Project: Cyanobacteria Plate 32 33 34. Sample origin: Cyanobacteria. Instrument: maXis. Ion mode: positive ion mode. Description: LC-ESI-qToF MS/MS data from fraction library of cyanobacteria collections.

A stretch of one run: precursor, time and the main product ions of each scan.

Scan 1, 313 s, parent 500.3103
[500.3074 (rel. 21); 430.2694 (rel. 21); 429.7697 (rel. 35); 370.2333 (rel. 15); 334.2233 (rel. 21); 281.1866 (rel. 18); 227.1392 (rel. 23); 165.1087 (rel. 21); 164.1065 (rel. 100); 100.1130 (rel. 15)]

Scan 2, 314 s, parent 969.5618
[653.3835 (rel. 10); 541.3068 (rel. 8); 540.2966 (rel. 10); 431.2717 (rel. 26); 430.2704 (rel. 100); 318.1884 (rel. 19); 317.1857 (rel. 50); 302.1245 (rel. 8); 275.1742 (rel. 13); 134.0963 (rel. 42)]

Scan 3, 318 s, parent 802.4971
[802.4995 (rel. 100); 800.4910 (rel. 5); 798.5504 (rel. 6); 305.1761 (rel. 6); 189.1274 (rel. 6)]

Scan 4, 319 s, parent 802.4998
[802.5005 (rel. 100); 799.5646 (rel. 6); 798.5446 (rel. 6); 271.1554 (rel. 5); 133.0851 (rel. 5)]

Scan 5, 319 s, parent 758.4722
[758.4727 (rel. 100); 755.5201 (rel. 3); 754.5225 (rel. 4); 519.7833 (rel. 3)]

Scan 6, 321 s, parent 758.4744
[758.4743 (rel. 100); 755.5206 (rel. 4); 755.4469 (rel. 2); 754.5233 (rel. 4); 737.5168 (rel. 1); 596.2610 (rel. 1); 519.2853 (rel. 2); 199.0924 (rel. 2); 133.0897 (rel. 1)]

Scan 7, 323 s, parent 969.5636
[653.3848 (rel. 11); 431.2735 (rel. 27); 430.2712 (rel. 100); 322.2139 (rel. 4); 318.1897 (rel. 11); 317.1868 (rel. 51); 275.1760 (rel. 6); 244.1332 (rel. 5); 134.0965 (rel. 36)]

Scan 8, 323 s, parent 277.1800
[277.1822 (rel. 87); 261.2228 (rel. 89); 223.1645 (rel. 60); 195.1377 (rel. 87); 149.1344 (rel. 86); 137.1318 (rel. 64); 137.0593 (rel. 100); 131.0851 (rel. 63); 109.1001 (rel. 60); 95.0857 (rel. 89)]

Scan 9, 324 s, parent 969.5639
[751.4770 (rel. 5); 653.3865 (rel. 12); 435.2956 (rel. 5); 431.2749 (rel. 34); 430.2715 (rel. 100); 318.1909 (rel. 11); 317.1876 (rel. 64); 275.1750 (rel. 5); 135.1000 (rel. 5); 134.0964 (rel. 39)]

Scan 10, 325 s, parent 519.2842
[519.2828 (rel. 100); 507.2429 (rel. 4); 454.7289 (rel. 6); 404.7175 (rel. 5); 398.7211 (rel. 5); 398.2148 (rel. 7); 274.1487 (rel. 5); 166.1233 (rel. 6); 156.1017 (rel. 6); 100.1125 (rel. 8)]

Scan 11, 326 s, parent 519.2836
[519.2819 (rel. 100); 517.3640 (rel. 7); 512.3010 (rel. 6); 453.7294 (rel. 6); 398.7132 (rel. 5); 364.1996 (rel. 6); 340.1845 (rel. 5); 326.6707 (rel. 6); 229.1498 (rel. 6); 97.0637 (rel. 5)]

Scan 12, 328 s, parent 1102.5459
[1102.5470 (rel. 14); 861.4210 (rel. 6); 860.4232 (rel. 12); 859.4194 (rel. 30); 245.1371 (rel. 15); 244.1345 (rel. 100)]

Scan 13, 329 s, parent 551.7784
[551.7785 (rel. 100); 462.2607 (rel. 24); 411.1521 (rel. 15); 383.1586 (rel. 35); 321.1526 (rel. 10); 307.1537 (rel. 59); 244.1340 (rel. 45); 237.1429 (rel. 17); 231.1020 (rel. 12); 134.0968 (rel. 20)]

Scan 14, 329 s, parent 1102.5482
[1102.5497 (rel. 15); 861.4222 (rel. 7); 860.4257 (rel. 15); 859.4219 (rel. 32); 245.1374 (rel. 16); 244.1348 (rel. 100)]

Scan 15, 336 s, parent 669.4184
[669.4184 (rel. 100); 667.4835 (rel. 2); 666.4730 (rel. 4); 665.4619 (rel. 1); 649.4391 (rel. 1); 519.7759 (rel. 1); 519.2849 (rel. 2); 288.1628 (rel. 2); 278.2163 (rel. 1); 233.1949 (rel. 1)]

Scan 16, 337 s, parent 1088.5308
[1088.5272 (rel. 16); 846.4056 (rel. 19); 845.4048 (rel. 27); 660.3600 (rel. 5); 659.3626 (rel. 7); 246.1382 (rel. 6); 245.1377 (rel. 13); 244.1329 (rel. 100); 241.1327 (rel. 6); 183.1465 (rel. 5)]

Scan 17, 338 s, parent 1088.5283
[1088.5288 (rel. 27); 847.4099 (rel. 13); 846.4049 (rel. 14); 845.4033 (rel. 30); 659.3660 (rel. 22); 528.2633 (rel. 9); 245.1357 (rel. 14); 244.1335 (rel. 100); 231.1004 (rel. 10); 228.1739 (rel. 9)]

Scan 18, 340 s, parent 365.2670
[365.2686 (rel. 100); 363.2468 (rel. 18); 348.2549 (rel. 11); 347.2587 (rel. 12); 345.2075 (rel. 10); 327.2018 (rel. 10); 189.1626 (rel. 7)]

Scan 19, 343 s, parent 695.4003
[695.3945 (rel. 6); 440.2593 (rel. 5); 439.2645 (rel. 15); 438.2583 (rel. 52); 341.2078 (rel. 6); 270.1704 (rel. 9); 259.1526 (rel. 23); 258.1485 (rel. 100); 229.1104 (rel. 10); 134.0968 (rel. 7)]

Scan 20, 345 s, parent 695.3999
[695.4002 (rel. 11); 439.2593 (rel. 20); 438.2600 (rel. 82); 341.2072 (rel. 12); 270.1718 (rel. 8); 259.1519 (rel. 38); 258.1476 (rel. 100); 229.1104 (rel. 12); 206.1187 (rel. 7); 141.1064 (rel. 8)]

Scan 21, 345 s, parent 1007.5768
[1007.5764 (rel. 100); 1002.6326 (rel. 7); 688.3817 (rel. 5); 515.3067 (rel. 6); 418.2348 (rel. 5); 370.2356 (rel. 5); 302.1290 (rel. 6); 299.2140 (rel. 6); 281.1860 (rel. 4); 164.1052 (rel. 8)]

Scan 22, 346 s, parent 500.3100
[500.3084 (rel. 25); 429.7720 (rel. 31); 334.2243 (rel. 25); 281.1868 (rel. 31); 227.1402 (rel. 24); 171.1120 (rel. 15); 165.1086 (rel. 21); 164.1066 (rel. 100); 156.1016 (rel. 14); 100.1112 (rel. 19)]

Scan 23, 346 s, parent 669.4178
[669.4182 (rel. 100); 667.4603 (rel. 4); 666.4731 (rel. 8); 191.1119 (rel. 2)]

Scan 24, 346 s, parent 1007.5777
[1007.5792 (rel. 100); 1003.6053 (rel. 6); 1002.6171 (rel. 7); 986.5988 (rel. 9); 519.2776 (rel. 7); 515.3157 (rel. 6); 413.0825 (rel. 5); 405.2654 (rel. 10); 267.1709 (rel. 10); 244.1350 (rel. 8)]

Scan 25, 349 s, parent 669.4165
[669.4166 (rel. 100); 666.4629 (rel. 4); 149.0957 (rel. 4)]

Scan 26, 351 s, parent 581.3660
[581.3663 (rel. 100); 578.4290 (rel. 4); 578.3658 (rel. 4); 315.1869 (rel. 6); 211.1707 (rel. 5); 189.1262 (rel. 4); 155.0665 (rel. 3); 145.1034 (rel. 4); 135.1186 (rel. 5); 105.0683 (rel. 4)]

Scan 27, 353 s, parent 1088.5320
[1088.5333 (rel. 13); 847.4043 (rel. 5); 846.4109 (rel. 10); 845.4073 (rel. 24); 245.1366 (rel. 17); 244.1342 (rel. 100)]

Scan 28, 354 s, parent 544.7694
[544.7714 (rel. 100); 462.2610 (rel. 34); 370.1427 (rel. 22); 369.1406 (rel. 46); 307.1546 (rel. 27); 300.1471 (rel. 97); 245.1380 (rel. 24); 244.1329 (rel. 95); 223.1281 (rel. 26); 134.0959 (rel. 65)]

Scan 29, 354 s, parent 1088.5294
[1088.5288 (rel. 14); 847.4059 (rel. 7); 846.4068 (rel. 21); 845.4037 (rel. 25); 245.1364 (rel. 12); 244.1336 (rel. 100)]

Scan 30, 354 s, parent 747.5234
[747.5233 (rel. 100); 745.3608 (rel. 7); 744.4352 (rel. 5); 744.3530 (rel. 5); 590.4398 (rel. 6); 519.3719 (rel. 7); 466.3648 (rel. 7); 369.2601 (rel. 7); 339.1848 (rel. 5); 244.1297 (rel. 7)]

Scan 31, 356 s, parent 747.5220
[747.5206 (rel. 100); 745.4643 (rel. 6); 744.3433 (rel. 8); 590.4540 (rel. 7); 265.0485 (rel. 5); 244.1325 (rel. 6)]

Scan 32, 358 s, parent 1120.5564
[1120.5475 (rel. 7); 1117.5686 (rel. 6); 1080.4911 (rel. 7); 877.4261 (rel. 14); 875.4344 (rel. 11); 873.4354 (rel. 11); 859.4107 (rel. 8); 857.3976 (rel. 7); 245.1358 (rel. 26); 244.1331 (rel. 100)]

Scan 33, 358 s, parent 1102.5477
[1102.5480 (rel. 10); 861.4202 (rel. 5); 860.4225 (rel. 11); 859.4211 (rel. 23); 245.1372 (rel. 17); 244.1345 (rel. 100)]

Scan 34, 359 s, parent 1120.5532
[1120.5479 (rel. 18); 1102.5464 (rel. 8); 879.4357 (rel. 8); 878.4327 (rel. 8); 873.4252 (rel. 9); 515.3196 (rel. 16); 279.1770 (rel. 8); 258.1442 (rel. 7); 245.1363 (rel. 27); 244.1326 (rel. 100)]

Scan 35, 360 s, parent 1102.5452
[1102.5427 (rel. 12); 861.4189 (rel. 6); 860.4215 (rel. 11); 859.4173 (rel. 25); 245.1365 (rel. 15); 244.1335 (rel. 100)]

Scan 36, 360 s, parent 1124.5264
[1124.5256 (rel. 100); 1122.5122 (rel. 4); 1121.5391 (rel. 2); 1120.5559 (rel. 3); 570.7520 (rel. 3); 516.3209 (rel. 2); 515.3165 (rel. 7); 450.2825 (rel. 3); 449.2899 (rel. 2); 244.1331 (rel. 10)]

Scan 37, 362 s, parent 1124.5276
[1124.5259 (rel. 100); 1122.5189 (rel. 4); 1104.5580 (rel. 3); 1082.4814 (rel. 1); 878.4243 (rel. 2); 877.4335 (rel. 2); 830.5396 (rel. 2); 829.5228 (rel. 3); 531.2780 (rel. 2); 244.1349 (rel. 9)]

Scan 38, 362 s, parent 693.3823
[693.3818 (rel. 100); 595.3345 (rel. 3); 594.3326 (rel. 10); 593.3297 (rel. 16); 495.2518 (rel. 3); 466.2323 (rel. 5); 394.2910 (rel. 6); 336.1885 (rel. 5); 280.1299 (rel. 5); 258.1504 (rel. 7)]

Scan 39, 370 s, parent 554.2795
[552.7790 (rel. 44); 552.2788 (rel. 78); 551.7777 (rel. 100); 462.2589 (rel. 35); 411.1502 (rel. 21); 383.1573 (rel. 43); 308.1532 (rel. 18); 307.1528 (rel. 80); 244.1333 (rel. 73); 134.0966 (rel. 29)]

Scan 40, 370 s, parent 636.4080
[636.4067 (rel. 100); 634.4525 (rel. 12); 477.3368 (rel. 18); 476.3344 (rel. 43); 438.2865 (rel. 10); 437.2879 (rel. 17); 352.2545 (rel. 10); 222.1127 (rel. 15); 183.0672 (rel. 11); 166.0839 (rel. 12)]

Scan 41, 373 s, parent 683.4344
[683.4337 (rel. 100); 681.4006 (rel. 8); 680.3973 (rel. 7); 679.4828 (rel. 6); 538.2078 (rel. 5); 503.3256 (rel. 8); 385.1793 (rel. 10); 382.2792 (rel. 7); 313.2772 (rel. 6); 195.1006 (rel. 5)]

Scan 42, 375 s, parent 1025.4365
[873.4371 (rel. 28); 872.4377 (rel. 57); 645.2916 (rel. 19); 644.2891 (rel. 51); 616.2954 (rel. 37); 303.1336 (rel. 26); 302.1330 (rel. 91); 287.1762 (rel. 33); 285.1052 (rel. 43); 229.1553 (rel. 100)]

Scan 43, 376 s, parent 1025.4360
[873.4387 (rel. 41); 872.4349 (rel. 81); 645.2917 (rel. 21); 644.2896 (rel. 66); 616.2950 (rel. 55); 303.1350 (rel. 24); 302.1324 (rel. 89); 287.1751 (rel. 31); 285.1053 (rel. 53); 229.1548 (rel. 100)]

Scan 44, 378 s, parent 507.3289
[507.3286 (rel. 100); 437.2873 (rel. 6); 313.2744 (rel. 7); 259.1135 (rel. 7); 171.0644 (rel. 10); 164.1084 (rel. 5); 155.0688 (rel. 9)]

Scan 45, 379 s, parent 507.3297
[507.3305 (rel. 100); 505.3045 (rel. 3); 435.2444 (rel. 4); 421.2184 (rel. 8); 381.1899 (rel. 4); 332.2817 (rel. 5); 311.2537 (rel. 5); 259.1122 (rel. 4); 190.1261 (rel. 5); 177.0869 (rel. 5)]

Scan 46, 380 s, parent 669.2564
[669.2546 (rel. 100); 667.3972 (rel. 11); 583.2510 (rel. 13); 582.2435 (rel. 20); 567.2230 (rel. 18); 554.2504 (rel. 11); 553.2451 (rel. 9); 414.2627 (rel. 8); 391.2433 (rel. 7); 258.1489 (rel. 7)]

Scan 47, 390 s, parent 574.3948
[574.3946 (rel. 100); 471.3301 (rel. 11); 359.2039 (rel. 9); 277.2143 (rel. 4); 233.1891 (rel. 11); 231.1765 (rel. 4); 165.0926 (rel. 8); 147.0851 (rel. 4); 133.0849 (rel. 4); 121.0637 (rel. 6)]

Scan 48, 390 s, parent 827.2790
[827.2749 (rel. 60); 738.2278 (rel. 22); 737.2293 (rel. 45); 736.2326 (rel. 42); 735.2336 (rel. 100); 709.2368 (rel. 19); 708.2434 (rel. 21); 707.2391 (rel. 50); 573.1722 (rel. 29); 489.1626 (rel. 31)]

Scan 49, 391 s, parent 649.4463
[649.4492 (rel. 100); 647.3967 (rel. 12); 369.1786 (rel. 7); 356.2895 (rel. 7); 355.2833 (rel. 23); 352.2825 (rel. 9); 351.2466 (rel. 8); 233.1907 (rel. 8); 183.1428 (rel. 10); 167.0847 (rel. 9)]

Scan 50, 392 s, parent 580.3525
[580.3525 (rel. 100); 578.7145 (rel. 7); 577.4108 (rel. 10); 399.3691 (rel. 10); 367.3368 (rel. 8)]

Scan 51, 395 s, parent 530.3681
[530.3683 (rel. 100); 427.3058 (rel. 19); 315.1835 (rel. 13); 257.1148 (rel. 6); 234.1936 (rel. 5); 233.1911 (rel. 10); 165.0908 (rel. 6); 163.0394 (rel. 6); 147.0774 (rel. 6); 121.0648 (rel. 10)]

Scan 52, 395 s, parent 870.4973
[870.4974 (rel. 100); 734.4551 (rel. 6); 691.4389 (rel. 7); 674.3971 (rel. 7); 660.3597 (rel. 8); 562.3076 (rel. 7); 307.2229 (rel. 8); 135.1032 (rel. 8); 134.0963 (rel. 6); 109.0667 (rel. 7)]

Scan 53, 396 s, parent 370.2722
[370.2709 (rel. 100); 354.2957 (rel. 6); 340.2883 (rel. 7); 306.2187 (rel. 17); 305.2114 (rel. 41); 161.1287 (rel. 10); 137.0574 (rel. 22); 131.0877 (rel. 10); 121.1033 (rel. 8); 95.0869 (rel. 8)]

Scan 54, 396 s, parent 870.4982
[870.4984 (rel. 100); 868.4567 (rel. 7); 755.4333 (rel. 12); 735.4635 (rel. 9); 734.4519 (rel. 5); 660.3469 (rel. 6); 547.3185 (rel. 8); 501.2527 (rel. 5); 437.3157 (rel. 9); 134.0974 (rel. 14)]

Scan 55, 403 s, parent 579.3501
[579.3500 (rel. 100); 576.4060 (rel. 7); 294.0999 (rel. 4); 213.0712 (rel. 6); 181.1007 (rel. 4); 135.0777 (rel. 4)]

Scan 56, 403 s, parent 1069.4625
[1069.4603 (rel. 27); 842.2942 (rel. 26); 768.3743 (rel. 23); 515.2187 (rel. 19); 514.2206 (rel. 36); 513.2149 (rel. 100); 302.1315 (rel. 36); 285.1053 (rel. 22); 228.1699 (rel. 75); 183.1489 (rel. 40)]

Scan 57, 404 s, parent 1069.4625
[1069.4629 (rel. 26); 768.3708 (rel. 25); 541.2103 (rel. 43); 515.2186 (rel. 16); 514.2202 (rel. 32); 513.2172 (rel. 100); 302.1313 (rel. 31); 228.1717 (rel. 69); 211.1438 (rel. 28); 183.1484 (rel. 28)]

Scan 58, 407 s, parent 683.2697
[683.2690 (rel. 100); 681.4143 (rel. 9); 681.3461 (rel. 9); 681.2561 (rel. 15); 597.2655 (rel. 16); 596.2612 (rel. 22); 581.2376 (rel. 24); 568.2662 (rel. 13); 567.2596 (rel. 9); 161.0958 (rel. 13)]

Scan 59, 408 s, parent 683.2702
[683.2716 (rel. 100); 597.2634 (rel. 26); 596.2632 (rel. 77); 595.2261 (rel. 12); 581.2360 (rel. 31); 568.2606 (rel. 34); 567.2620 (rel. 25); 553.2521 (rel. 17); 244.1320 (rel. 9); 131.0855 (rel. 10)]

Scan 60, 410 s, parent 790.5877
[790.5890 (rel. 100); 774.5629 (rel. 5); 678.2548 (rel. 5); 592.3658 (rel. 5); 591.3574 (rel. 18); 244.1324 (rel. 9); 221.1371 (rel. 7); 177.1108 (rel. 14); 175.0944 (rel. 4); 133.0863 (rel. 39)]
